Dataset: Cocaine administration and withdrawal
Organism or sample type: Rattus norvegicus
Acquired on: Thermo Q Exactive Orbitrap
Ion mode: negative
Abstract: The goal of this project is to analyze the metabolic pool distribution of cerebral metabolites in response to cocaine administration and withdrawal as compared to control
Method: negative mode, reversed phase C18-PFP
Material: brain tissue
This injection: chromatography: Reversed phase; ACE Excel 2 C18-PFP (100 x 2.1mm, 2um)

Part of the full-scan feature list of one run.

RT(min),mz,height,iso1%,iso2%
5.23,785.0,1.0e5,-,-
5.23,663.3,1.0e5,42,-
5.23,249.2,2.6e7,18,2
5.23,498.8,9.2e5,-,-
5.23,474.7,2.6e5,30,-
5.23,273.1,1.5e5,17,-
5.23,501.0,1.1e5,30,-
5.23,952.7,9.4e4,-,-
5.23,441.3,4.9e4,-,-
5.24,213.2,2.7e7,13,1
5.24,299.2,3.6e6,19,-
5.24,426.9,1.0e6,-,-
5.24,462.8,6.9e5,-,-
5.24,426.2,2.4e5,-,-
5.24,438.9,2.2e5,-,-
5.24,591.3,1.8e5,37,-
5.24,237.2,1.4e5,17,-
5.24,398.4,1.1e5,-,-
5.24,915.5,7.9e4,74,-
5.24,568.9,5.2e4,-,-
5.25,385.1,6.9e4,-,-
5.25,281.3,4.6e5,21,13
5.25,398.9,3.3e5,-,-
5.25,354.9,1.6e5,-,-
5.25,233.2,9.7e4,-,-
5.26,550.4,9.2e4,-,-
5.26,359.2,5.4e4,-,-
5.27,275.2,1.1e7,20,-
5.27,551.1,1.5e5,-,-
5.27,776.4,9.2e4,-,-
5.27,311.2,6.0e5,18,11
5.27,777.0,3.6e5,46,17
5.27,542.3,2.0e5,26,13
5.27,263.2,1.5e5,22,-
5.27,287.2,1.3e5,27,-
5.27,526.8,8.1e4,-,-
5.27,399.9,5.5e4,-,-
5.28,251.2,8.4e6,20,-
5.28,617.3,2.1e6,28,-
5.28,269.2,6.0e4,-,-
5.28,490.6,5.1e4,-,-
5.28,239.2,3.1e6,16,2
5.28,518.2,2.3e5,31,-
5.28,291.2,1.9e5,31,-
5.28,904.6,6.5e4,-,-
5.29,254.4,9.4e6,13,-
5.29,593.3,2.9e6,33,-
5.29,345.3,1.5e5,38,-
5.29,509.3,6.9e4,-,-
5.29,333.4,6.6e4,-,-
5.29,421.2,5.0e4,-,-
5.30,227.3,2.6e7,16,1
5.30,454.9,1.0e6,-,-
5.30,482.1,3.0e5,19,-
5.30,478.9,2.2e5,38,-
5.30,289.4,9.1e4,-,-
5.30,516.4,6.9e4,-,-
5.30,272.9,6.8e4,-,-
5.30,467.1,6.3e4,-,-
5.30,578.5,3.0e6,-,-
5.30,529.1,5.6e5,-,-
5.30,494.3,5.0e5,-,-
5.30,981.7,7.0e4,-,-
5.30,295.3,6.4e4,-,-
5.30,457.2,5.3e4,-,-
5.31,301.3,7.4e7,19,2
5.31,277.2,3.5e7,20,2
5.31,602.7,9.5e6,29,-
5.31,569.3,3.2e6,26,8
5.31,580.0,1.1e6,21,-
5.31,577.5,6.6e5,-,-
5.31,660.3,3.4e5,-,-
5.31,858.6,1.7e5,-,-
5.31,323.0,1.4e5,-,-
5.31,385.1,1.1e5,-,-
5.31,979.4,9.4e4,80,-
5.31,633.0,7.3e4,-,-
5.31,337.4,7.1e4,-,-
5.31,576.4,7.1e4,-,-
5.31,360.4,5.6e4,-,-
5.31,540.5,5.2e4,-,-
5.31,856.1,5.0e4,-,-
5.32,554.8,2.7e6,30,-
5.32,532.0,9.6e5,-,-
5.32,265.3,3.9e5,-,-
5.32,939.4,1.1e5,-,-
5.32,599.0,5.6e4,-,-
5.32,636.3,1.4e5,30,-
5.33,253.2,1.2e8,16,2
5.33,506.9,4.0e7,32,5
5.33,506.1,7.6e6,-,-
5.33,325.2,2.9e6,20,-
5.33,955.6,5.2e5,-,-
5.33,298.6,4.9e5,-,-
5.33,324.4,4.4e5,-,-
5.33,857.5,4.1e5,-,-
5.33,469.5,1.1e5,-,-
5.33,586.3,6.7e4,-,-
5.33,286.0,5.3e4,-,-
5.33,649.5,5.2e4,-,-
5.34,619.3,7.4e6,33,8
5.34,505.3,1.9e6,-,-
5.34,494.3,9.5e5,-,-
5.34,520.2,5.9e5,25,-
5.34,299.0,4.7e5,-,-
5.34,684.4,1.2e5,-,-
5.34,957.5,6.5e4,52,-
5.34,595.3,5.8e6,30,8
5.34,497.1,1.6e5,-,-
5.34,271.3,6.6e4,-,-
5.35,556.7,1.5e6,32,-
5.35,483.0,2.5e5,-,-
5.35,612.4,7.7e4,-,-
5.35,241.3,1.2e7,17,2
5.35,545.0,3.3e5,-,-
5.35,580.5,2.4e5,-,-
5.35,315.2,1.7e5,-,-
5.35,291.4,1.4e5,-,-
5.35,545.6,1.2e5,-,-
5.36,327.2,1.3e7,22,-
5.36,606.4,2.3e6,-,-
5.36,630.8,1.9e6,41,-
5.36,532.9,4.2e5,-,-
5.36,655.6,3.7e5,-,-
5.36,348.9,1.6e5,-,-
5.36,809.7,1.3e5,-,-
5.36,982.5,1.1e5,-,-
5.36,649.0,5.0e4,-,-
5.37,303.3,6.5e7,23,3
5.37,606.9,1.0e7,35,-
5.37,582.9,9.8e6,32,7
5.37,581.8,1.6e6,-,-
5.37,630.0,1.2e6,-,-
5.37,481.3,6.3e5,43,-
5.37,857.5,4.2e5,70,11
5.37,604.5,1.5e5,-,-
5.37,409.2,7.1e4,-,-
5.37,279.3,7.4e7,19,2
5.37,558.9,1.3e7,29,6
5.37,339.3,1.4e6,28,7
5.37,635.1,3.1e5,58,-
5.37,748.6,1.6e5,40,-
5.37,663.5,9.1e4,-,-
5.37,751.4,5.3e4,-,-
5.38,621.4,7.8e5,60,-
5.38,638.4,6.4e5,34,-
5.38,981.6,3.5e5,-,-
5.38,496.3,3.2e5,-,-
5.38,297.3,1.3e5,-,-
5.39,267.3,1.3e7,18,3
5.39,608.8,2.7e6,28,-
5.39,547.9,7.6e5,-,-
5.39,632.6,4.8e5,47,-
5.39,571.4,3.4e5,19,-
5.39,291.3,2.8e5,24,-
5.39,329.3,6.0e7,20,3
5.39,658.9,5.8e6,22,14
5.39,534.9,7.4e5,22,-
5.39,657.0,2.1e5,-,-
5.39,345.4,1.4e5,-,-
5.39,479.5,9.6e4,-,-
5.40,584.8,8.7e5,-,-
5.40,317.4,1.1e5,-,-
5.40,221.3,9.5e4,-,-
5.40,662.9,8.9e4,-,-
5.40,774.9,7.1e4,-,-
5.41,522.2,5.7e6,30,6
5.41,857.6,5.1e5,-,-
5.41,435.3,3.0e5,37,-
5.41,957.6,2.8e5,71,-
5.41,353.1,9.3e4,-,-
5.41,873.7,8.5e4,-,-
5.41,861.6,7.6e4,-,-
5.41,352.2,6.5e4,-,-
5.42,255.2,1.2e8,17,2
5.42,510.9,5.0e7,29,4
5.42,305.3,3.1e7,23,3
5.42,597.3,6.6e6,30,-
5.42,510.0,6.2e6,-,-
5.42,610.7,3.7e6,36,-
5.42,637.1,4.7e5,40,-
5.42,301.0,3.3e5,-,-
5.42,544.6,1.6e5,-,-
5.42,351.3,9.9e4,-,-
5.43,509.4,3.4e6,-,-
5.43,634.5,5.0e5,-,-
5.43,367.7,2.5e5,-,-
5.43,717.5,5.1e4,-,-
5.43,560.3,1.4e6,-,-
5.43,293.4,7.1e5,-,-
5.43,904.6,8.9e4,-,-
5.44,536.9,6.4e6,32,7
5.44,587.9,2.4e5,-,-
5.45,473.4,2.6e6,-,-
5.45,586.6,1.1e6,26,-
5.45,878.4,3.0e5,-,-
5.45,548.6,1.7e5,-,-
5.45,850.7,7.0e4,-,-
5.45,281.3,1.4e8,20,2
5.45,613.1,7.1e5,54,-
5.45,585.6,5.2e5,-,-
5.45,983.4,5.2e5,65,-
5.45,877.6,2.1e5,-,-
5.45,685.1,1.4e5,-,-
5.45,773.7,1.1e5,-,-
5.46,562.9,6.8e7,36,8
5.46,562.1,1.6e7,-,-
5.46,327.0,7.9e5,31,-
5.46,364.9,1.3e5,-,-
5.46,393.8,8.0e4,-,-
5.46,727.6,7.2e4,-,-
5.47,498.3,1.4e6,26,-
5.47,628.3,1.5e5,-,-
5.47,889.5,1.4e5,-,-
5.47,535.2,9.4e4,-,-
5.47,359.3,5.7e4,-,-
5.47,844.3,5.5e4,-,-
5.47,550.9,2.2e6,35,11
5.47,640.4,1.4e6,42,15
5.47,759.4,7.8e4,-,-
5.47,347.3,5.0e4,-,-
5.48,551.1,2.3e6,32,10
5.48,612.6,1.0e6,-,-
5.48,474.4,6.2e5,36,-
5.48,611.8,1.5e5,-,-
5.48,878.7,6.1e4,-,-
5.49,331.3,1.3e7,22,4
5.49,613.3,5.9e5,-,-
5.49,600.9,3.5e5,35,-
5.49,662.9,3.1e5,-,-
5.49,248.3,1.7e5,-,-
5.49,661.8,1.0e5,-,-
5.49,294.2,5.0e4,-,-
5.49,833.5,7.0e5,39,-
5.49,302.4,2.0e5,-,-
5.49,763.2,1.1e5,-,-
5.49,301.4,9.9e4,-,-
5.49,777.1,8.0e4,40,-
5.49,249.2,6.4e4,-,-
5.50,831.7,7.5e4,-,-
5.51,450.3,1.1e6,30,6
5.51,205.2,8.7e5,21,2
5.51,319.4,6.4e5,18,4
5.51,588.7,7.1e4,-,-
5.51,269.3,2.7e7,19,2
5.51,538.9,1.3e6,-,-
5.51,345.3,3.0e5,31,-
5.51,577.2,2.2e5,49,-
5.51,541.1,1.1e5,20,-
5.51,339.3,7.9e4,-,-
5.51,314.9,5.7e4,-,-
5.51,381.9,5.0e4,-,-
5.52,307.3,5.1e6,22,3
5.52,576.9,1.1e5,-,-
5.52,564.5,5.1e4,-,-
5.52,749.5,5.0e4,-,-
5.53,476.3,4.2e5,25,10
5.53,349.4,5.6e4,35,-
5.53,357.3,4.6e5,37,-
5.53,871.4,1.1e5,47,-
5.53,435.4,5.7e4,-,-
5.54,616.0,1.5e5,-,-
5.54,295.3,5.1e6,20,3
5.54,774.7,6.8e4,-,-
5.55,500.3,1.2e6,32,5
5.56,599.2,6.1e4,-,-
5.56,318.5,5.6e7,18,3
5.56,317.6,1.4e7,-,-
5.56,637.4,6.2e6,47,-
5.56,636.5,2.9e6,-,-
5.56,316.5,1.3e6,-,-
5.56,760.5,1.0e5,32,-
5.56,641.4,8.3e4,-,-
5.56,646.7,7.1e4,-,-
5.56,759.6,6.8e4,-,-
5.56,591.6,6.7e4,-,-
5.57,476.3,1.8e6,33,8
5.57,635.4,8.3e5,-,-
5.57,600.9,3.8e5,-,-
5.57,952.9,2.5e5,41,26
5.57,613.9,2.2e5,-,-
5.57,634.4,1.6e5,-,-
5.57,559.7,1.0e5,-,-
5.57,363.2,8.7e4,-,-
5.57,431.1,8.3e4,-,-
5.57,613.0,6.7e4,-,-
5.57,875.6,5.3e4,-,-
5.58,601.9,5.3e6,-,-
5.58,603.3,1.3e6,18,7
5.58,600.1,3.7e5,-,-
5.58,333.3,3.3e5,21,-
5.58,850.4,7.2e4,-,-
5.59,616.1,5.3e5,44,17
5.59,782.5,7.1e4,-,-
5.59,876.7,5.2e4,-,-
5.59,283.3,9.0e7,20,2
5.59,566.9,2.1e7,33,7
5.59,565.9,2.7e6,-,-
5.59,824.4,4.0e5,-,-
5.59,615.3,3.6e5,-,-
5.59,589.6,2.0e5,-,-
5.59,590.8,1.3e5,-,-
5.59,629.2,1.1e5,59,-
5.59,729.1,1.1e5,54,-
5.59,776.8,7.8e4,-,-
5.60,329.0,2.6e5,-,-
5.60,564.6,1.8e5,-,-
5.60,367.1,1.5e5,25,-
5.60,921.4,7.5e4,33,-
5.60,473.2,7.5e4,-,-
5.60,606.7,1.6e5,-,-
5.61,464.3,1.0e5,21,-
5.61,800.4,1.0e5,33,-
5.62,578.0,2.7e5,28,15
5.62,591.9,2.7e5,27,-
5.63,346.4,7.6e4,-,-
5.63,883.6,9.1e4,76,-
5.64,359.4,6.9e4,21,-
5.64,309.3,3.4e6,21,3
5.64,392.5,7.6e4,-,-
5.64,219.2,7.1e4,24,-
5.64,289.2,6.9e4,33,-
5.64,502.3,6.4e4,19,-
5.65,478.3,1.3e6,22,5
5.65,363.2,4.6e5,25,5
5.65,275.2,2.8e5,20,-
5.65,257.3,1.7e5,20,-
5.65,392.9,9.0e4,37,-
5.65,956.5,5.0e4,-,-
5.66,295.4,1.5e5,29,-
5.66,567.4,6.5e4,-,-
5.66,784.4,6.2e4,-,-
5.67,568.0,5.0e5,27,7
5.67,554.1,4.1e5,32,8
5.68,452.4,4.3e5,23,6
5.69,796.2,1.6e5,35,-
5.69,594.0,1.3e5,41,-
5.69,580.1,1.2e5,45,9
5.72,561.8,1.0e5,31,-
5.72,478.4,5.6e6,27,4
5.72,297.4,1.8e6,20,5
5.72,957.1,7.0e5,56,13
5.72,956.4,1.8e5,-,-
5.72,979.4,1.1e5,44,14
5.73,695.4,2.5e5,43,13
5.73,617.2,5.4e4,-,-
5.74,618.0,4.4e5,29,8
5.74,604.1,2.9e5,28,7
5.76,594.0,7.4e5,28,6
5.76,580.1,5.8e5,33,8
5.76,433.3,5.2e4,37,-
5.77,389.2,2.5e6,24,4
5.77,283.3,1.4e6,20,4
5.77,301.3,9.4e5,17,-
5.77,315.2,3.1e5,23,7
5.77,407.0,2.8e5,29,-
5.77,418.3,2.1e5,32,-
5.77,859.5,2.1e5,52,20
5.77,593.3,9.9e4,-,-
5.77,406.4,5.7e4,-,-
5.77,403.3,4.9e4,-,-
5.77,375.1,3.2e5,-,-
5.77,417.5,1.1e5,-,-
5.77,374.5,1.0e5,-,-
5.77,663.7,6.9e4,-,-
5.77,323.4,6.0e4,35,-
5.77,239.3,4.9e4,23,-
5.77,724.5,4.9e4,-,-
5.78,418.7,2.0e5,-,-
5.81,394.2,2.7e5,-,-
5.81,277.3,2.3e6,19,-
5.81,365.2,7.7e5,20,5
5.81,350.9,6.4e5,16,-
5.81,259.2,6.2e5,22,3
5.81,395.0,3.8e5,32,6
5.81,291.2,1.8e5,17,8
5.81,382.9,1.1e5,19,-
5.81,876.5,9.0e4,51,25
5.81,273.2,8.0e4,25,-
5.82,394.7,5.5e5,22,4
5.82,350.0,1.1e5,-,-
5.82,674.7,6.6e4,-,-
5.82,556.1,6.1e4,24,-
5.82,904.5,5.9e4,-,-
5.82,645.6,5.0e4,-,-
5.84,631.5,1.3e5,47,23
5.85,786.5,1.1e5,-,-
5.87,311.4,6.9e6,22,3
5.87,623.1,7.4e4,-,-
5.87,356.9,5.2e4,25,-
5.87,622.3,5.0e4,-,-
5.87,787.5,5.5e4,-,-
5.88,253.2,1.1e6,16,-
5.88,370.8,2.6e5,22,-
5.88,326.9,2.5e5,19,-
5.89,369.7,5.3e4,-,-
5.90,596.1,1.8e5,33,8
5.90,582.1,1.8e5,33,14
5.90,648.7,5.1e4,-,-
5.91,445.4,1.5e5,-,-
